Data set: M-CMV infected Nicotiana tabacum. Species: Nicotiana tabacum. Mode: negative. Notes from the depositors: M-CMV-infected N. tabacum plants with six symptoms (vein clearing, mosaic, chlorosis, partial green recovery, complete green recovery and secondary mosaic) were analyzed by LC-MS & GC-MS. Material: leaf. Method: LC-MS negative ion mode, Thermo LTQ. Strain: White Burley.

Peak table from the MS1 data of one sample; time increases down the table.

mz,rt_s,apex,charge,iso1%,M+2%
963.6,328,2.1e3,-,-,-
619.3,328,1.9e3,-,-,-
382.6,328,1.7e3,-,-,-
580.5,328,1.6e3,-,-,-
463.0,328,1.3e3,-,-,-
140.3,328,1.3e3,-,-,-
467.4,328,1.1e3,-,-,-
858.4,328,9.0e2,-,-,-
234.3,328,2.1e3,-,-,-
683.6,328,1.9e3,-,-,-
82.0,328,9.6e2,-,-,-
383.7,329,3.1e3,-,-,-
464.1,329,2.6e3,-,-,-
745.4,329,2.3e3,-,-,-
626.9,329,2.0e3,-,-,-
465.4,329,2.0e3,-,-,-
807.6,329,1.9e3,-,-,-
844.8,329,1.9e3,-,-,-
247.3,329,1.7e3,-,-,-
509.4,329,1.4e3,-,-,-
376.4,329,1.3e3,-,-,-
539.4,329,1.2e3,-,-,-
499.4,329,3.7e3,-,-,-
667.1,329,3.4e3,-,-,-
512.5,329,2.2e3,-,-,-
812.0,329,2.0e3,-,-,-
639.4,329,1.6e3,-,-,-
86.1,329,1.6e3,-,-,-
390.1,329,1.5e3,-,-,-
609.5,329,1.2e3,-,-,-
407.6,329,5.7e3,-,-,-
367.4,329,5.4e3,-,-,-
342.5,329,4.6e3,-,-,-
160.3,329,4.5e3,-,-,-
370.7,329,4.3e3,-,-,-
813.8,329,2.9e3,-,-,-
701.6,329,2.6e3,-,-,-
493.5,329,1.8e3,-,-,-
884.8,329,1.5e3,-,-,-
780.7,329,1.4e3,-,-,-
776.4,330,5.7e3,-,-,-
423.3,330,5.4e3,-,-,-
684.7,330,5.3e3,-,-,-
784.7,330,4.5e3,1,69,-
809.7,330,4.5e3,1,81,-
424.4,330,3.4e3,-,-,-
427.2,330,3.3e3,-,-,-
974.3,330,3.0e3,-,-,-
395.4,330,2.5e3,-,-,-
349.4,330,2.3e3,-,-,-
449.5,330,2.2e3,-,-,-
812.8,330,2.0e3,-,-,-
457.5,330,2.0e3,-,-,-
510.5,330,1.3e3,-,-,-
967.6,330,1.2e3,-,-,-
394.2,330,5.6e3,-,-,-
759.1,330,4.7e3,-,-,-
861.6,330,4.7e3,-,-,-
371.3,330,3.7e3,-,-,-
479.5,330,3.5e3,-,-,-
849.6,330,3.5e3,1,43,-
249.3,330,3.0e3,-,-,-
964.7,330,2.5e3,-,-,-
673.0,330,2.4e3,-,-,-
956.4,330,2.3e3,-,-,-
264.4,330,1.7e3,-,-,-
282.4,330,1.7e3,-,-,-
754.6,330,1.5e3,-,-,-
697.6,331,5.4e3,-,-,-
912.8,331,4.5e3,-,-,-
258.3,331,2.2e3,-,-,-
690.9,331,2.2e3,-,-,-
731.0,331,2.1e3,-,-,-
723.6,331,4.3e3,-,-,-
387.3,331,3.0e3,-,-,-
757.6,331,2.6e3,-,-,-
465.6,331,2.0e3,-,-,-
541.5,331,1.6e3,-,-,-
552.7,331,1.5e3,-,-,-
515.6,331,1.1e3,-,-,-
231.3,331,1.1e3,-,-,-
748.6,332,5.8e3,1,67,-
750.7,332,5.1e3,-,-,-
429.2,332,3.5e3,-,-,-
664.9,332,3.3e3,-,-,-
478.6,332,2.7e3,-,-,-
696.8,332,2.6e3,-,-,-
859.8,332,2.6e3,-,-,-
553.5,332,1.9e3,-,-,-
680.0,332,1.9e3,-,-,-
736.7,332,1.4e3,-,-,-
737.6,332,1.3e3,-,-,-
114.0,332,5.5e3,-,-,-
762.7,332,5.5e3,-,-,-
860.9,332,5.1e3,-,-,-
765.7,332,4.9e3,1,61,-
734.7,332,4.6e3,-,-,-
523.5,332,4.5e3,1,29,-
537.4,332,4.2e3,-,-,-
673.9,332,4.1e3,-,-,-
943.5,332,4.0e3,-,-,-
415.2,332,3.6e3,-,-,-
418.6,332,3.5e3,-,-,-
328.8,332,3.1e3,-,-,-
464.8,332,3.1e3,-,-,-
695.5,332,3.0e3,-,-,-
411.5,332,2.7e3,-,-,-
391.4,332,2.6e3,-,-,-
627.2,332,2.6e3,-,-,-
656.1,332,2.5e3,-,-,-
965.5,332,1.9e3,-,-,-
273.2,332,1.8e3,-,-,-
963.6,332,1.6e3,-,-,-
296.5,332,1.2e3,-,-,-
549.4,332,1.0e3,-,-,-
467.5,332,8.7e2,-,-,-
637.5,332,5.7e3,-,-,-
724.7,332,3.1e3,-,-,-
385.4,332,3.1e3,-,-,-
369.5,332,3.0e3,-,-,-
731.9,332,2.8e3,-,-,-
788.9,332,2.8e3,-,-,-
902.8,332,2.7e3,-,-,-
903.6,332,2.5e3,1,69,-
657.0,332,2.2e3,-,-,-
354.5,332,1.9e3,-,-,-
674.7,333,5.2e3,-,-,-
141.0,333,2.9e3,-,-,-
699.6,333,2.4e3,-,-,-
144.1,333,2.4e3,-,-,-
770.9,333,1.7e3,-,-,-
744.4,333,1.5e3,-,-,-
211.2,333,1.5e3,-,-,-
312.5,333,1.4e3,-,-,-
862.4,333,4.1e3,-,-,-
733.8,333,2.9e3,-,-,-
597.6,333,2.4e3,-,-,-
383.5,333,2.0e3,-,-,-
843.8,334,5.5e3,-,-,-
752.7,334,4.6e3,1,50,25
741.6,334,3.9e3,-,-,-
538.7,334,3.7e3,-,-,-
797.7,334,3.0e3,-,-,-
698.6,334,2.8e3,-,-,-
725.8,334,2.6e3,-,-,-
726.7,334,2.0e3,-,-,-
728.8,334,1.9e3,-,-,-
557.4,334,4.2e3,-,-,-
588.3,334,4.0e3,-,-,-
846.9,334,3.8e3,-,-,-
956.7,334,3.6e3,1,68,-
111.0,334,3.3e3,-,-,-
729.7,334,2.3e3,-,-,-
95.9,334,1.8e3,-,-,-
651.8,334,1.7e3,-,-,-
603.4,334,1.5e3,-,-,-
324.4,334,1.4e3,-,-,-
931.9,334,1.4e3,-,-,-
735.7,335,4.1e3,-,-,-
300.5,335,3.7e3,-,-,-
803.0,335,3.6e3,-,-,-
921.8,335,3.5e3,-,-,-
814.7,335,3.4e3,-,-,-
946.7,335,3.4e3,-,-,-
863.6,335,2.9e3,-,-,-
439.5,335,2.5e3,-,-,-
245.2,335,2.4e3,-,-,-
600.8,335,2.3e3,-,-,-
425.5,335,2.1e3,-,-,-
610.7,335,1.5e3,-,-,-
251.2,335,1.3e3,-,-,-
365.5,335,9.9e2,-,-,-
908.7,335,2.8e3,-,-,-
193.1,335,1.6e3,-,-,-
154.1,335,1.5e3,-,-,-
800.5,335,1.4e3,-,-,-
334.5,336,4.9e3,-,-,-
711.7,336,4.8e3,-,-,-
756.7,336,3.6e3,-,-,-
696.8,336,1.8e3,-,-,-
479.6,336,1.5e3,-,-,-
549.7,336,1.5e3,-,-,-
289.3,336,1.4e3,-,-,-
786.5,336,1.1e3,-,-,-
290.4,336,9.5e2,-,-,-
746.6,336,4.5e3,-,-,-
372.5,336,3.5e3,-,-,-
801.7,336,1.3e3,-,-,-
212.2,336,8.9e2,-,-,-
321.4,336,4.4e3,-,-,-
747.7,336,4.0e3,-,-,-
949.6,336,3.9e3,-,-,-
738.8,336,3.7e3,-,-,-
428.9,336,3.3e3,-,-,-
854.6,336,3.0e3,-,-,-
668.1,336,2.3e3,-,-,-
497.5,336,2.2e3,-,-,-
935.5,336,2.2e3,-,-,-
724.7,336,1.4e3,-,-,-
453.4,336,1.3e3,-,-,-
